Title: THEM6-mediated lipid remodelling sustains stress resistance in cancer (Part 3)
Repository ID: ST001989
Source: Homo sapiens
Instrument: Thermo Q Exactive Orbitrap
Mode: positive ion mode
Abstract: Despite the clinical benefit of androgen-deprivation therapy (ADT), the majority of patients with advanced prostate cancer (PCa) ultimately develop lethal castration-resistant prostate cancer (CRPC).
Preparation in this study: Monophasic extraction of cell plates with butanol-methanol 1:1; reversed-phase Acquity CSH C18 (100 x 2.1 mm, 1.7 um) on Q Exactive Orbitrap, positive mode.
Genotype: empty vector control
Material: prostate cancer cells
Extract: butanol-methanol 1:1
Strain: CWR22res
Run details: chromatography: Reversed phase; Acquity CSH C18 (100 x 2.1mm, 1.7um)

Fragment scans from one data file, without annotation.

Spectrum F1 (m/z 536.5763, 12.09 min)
536.5743/1000
450.5498/38
466.8314/31
288.0912/29
205.1330/29
183.8334/28
61.9173/27
50.0325/22

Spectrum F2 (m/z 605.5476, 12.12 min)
605.5456/1000
116.0106/91
253.1464/42
236.2315/39
240.8842/38
64.9129/30

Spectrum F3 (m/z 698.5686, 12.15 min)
313.2724/1000
565.5518/660
571.4178/107
192.8310/95
57.0700/87

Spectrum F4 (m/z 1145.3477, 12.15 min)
355.0686/1000
356.0684/525
713.6510/334
934.9360/328
505.7936/291
264.0410/289
862.8647/284
211.1535/276
145.8995/264
111.1180/263
362.2797/260
135.1083/249

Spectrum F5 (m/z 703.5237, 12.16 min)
605.5439/1000
220.7479/148
515.0312/138
343.0853/131

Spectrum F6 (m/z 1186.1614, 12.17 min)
313.2715/1000
566.5533/812
314.2758/783
1132.0909/430
567.5574/384
138.8730/278
315.2759/277
157.9880/261

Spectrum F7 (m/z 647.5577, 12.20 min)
647.5557/1000
606.5472/218
527.3699/169
506.3409/168
442.8335/150
432.3110/140
165.0096/137
379.2772/137
60.0757/134
62.0126/127
73.0123/124

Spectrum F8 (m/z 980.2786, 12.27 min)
299.0604/1000
355.0682/754
239.0943/666
429.0871/656
359.0254/566
415.0342/336
503.1020/316
167.0546/302
225.0416/227
221.0833/195
295.1018/193
149.0439/187
281.0510/110
91.0571/106
296.1241/104
341.0142/103
398.9453/91
291.9886/86

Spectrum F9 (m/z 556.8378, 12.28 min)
262.9059/1000
164.9298/81
186.8772/44
244.8958/43
177.0645/37
80.9178/36
262.9329/25

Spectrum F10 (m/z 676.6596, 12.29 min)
382.8637/1000
264.2668/965
292.2994/923
658.6431/270
284.8878/258
280.2976/129
310.3064/127
282.2806/113
494.9391/112
472.1090/103
525.1866/100
298.7466/99
341.6852/96

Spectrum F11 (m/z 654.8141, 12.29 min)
262.9058/1000
360.8808/152
164.9300/78
190.8413/69
481.1896/62

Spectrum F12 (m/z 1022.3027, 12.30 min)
574.7156/1000
536.2587/994
588.3449/834
355.3819/809
262.0715/796
924.9232/786
270.1366/775
283.0698/775
105.0595/767
125.1500/729

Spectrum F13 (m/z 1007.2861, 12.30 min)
881.0932/1000
639.8267/887
514.7980/840
728.5835/834
388.6512/734
105.1415/718

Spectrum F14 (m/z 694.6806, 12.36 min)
264.2672/1000
632.6245/735
456.8011/252
299.9519/250
522.4239/244
346.1062/234
112.1279/178
53.9762/167
63.0251/153

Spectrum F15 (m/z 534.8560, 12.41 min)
142.9475/1000
240.9238/771
278.6124/72
190.4809/70
254.5724/68
258.6780/66
135.9136/58
119.2432/57
77.6792/55
69.4363/53
59.3152/48
57.8811/46
51.7670/45

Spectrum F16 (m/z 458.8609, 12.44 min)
262.9056/1000
164.9295/331
244.8956/157
99.0836/48

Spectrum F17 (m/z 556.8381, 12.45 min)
262.9057/1000
164.9290/103
244.8965/55
175.0636/48
460.5357/47
126.0144/44
59.0876/37

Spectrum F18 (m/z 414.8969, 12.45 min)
120.9656/1000
218.9429/123
406.4796/37
315.8067/29
101.8681/24

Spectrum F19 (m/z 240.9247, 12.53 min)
142.9477/1000
141.9306/55
119.0459/48

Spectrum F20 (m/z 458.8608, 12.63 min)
262.9059/1000
164.9294/351
244.8953/68
176.8396/37
387.9264/37

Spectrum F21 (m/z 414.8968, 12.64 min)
120.9656/1000
218.9422/127
132.6567/29
64.7112/29
84.5362/26
63.5686/23

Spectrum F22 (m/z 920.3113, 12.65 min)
239.0939/1000
75.9471/415
111.9985/370
117.9216/362
114.8569/349

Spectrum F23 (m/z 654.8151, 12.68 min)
262.9059/1000
175.0047/55
214.5790/53
101.2978/53
122.5086/53
170.7322/53
198.1687/48
71.2400/48
76.3357/47
146.4593/46
83.4498/45

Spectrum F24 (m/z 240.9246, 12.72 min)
142.9476/1000
170.7729/34
91.2927/34
91.2799/32
56.0508/25

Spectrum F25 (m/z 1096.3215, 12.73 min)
1022.7395/1000
897.3202/908
92.7834/658
160.6138/634
99.8873/630
175.4337/628
91.7369/590
84.5811/570

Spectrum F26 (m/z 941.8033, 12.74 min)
184.0729/1000
539.9941/156
258.1747/121
129.0965/111

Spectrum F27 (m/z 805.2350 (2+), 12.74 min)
355.0685/1000
299.0593/612
371.0989/445
356.0700/395
223.0627/343
429.0864/258
300.0606/203
372.1028/198
359.0280/191
225.0412/184
430.0887/175
285.0084/151
1353.5323/141
1105.7701/137
357.0686/127
445.1208/121
297.0808/115
276.9559/76
204.0733/71
168.8941/62
154.1953/58
130.3043/52

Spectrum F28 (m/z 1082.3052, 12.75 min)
1068.0885/1000
189.8295/862
655.7115/803
147.9211/780
235.7639/767
200.7825/676

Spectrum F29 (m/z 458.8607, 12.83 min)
262.9057/1000
164.9295/302
244.8947/109
142.9478/86
262.9325/73
91.0035/47
183.9254/47
334.2016/46
179.8115/46
60.0313/39
95.8663/39

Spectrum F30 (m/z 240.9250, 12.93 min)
142.9476/1000
124.9368/48
54.5604/38
62.6788/33
116.4530/32
88.2220/30
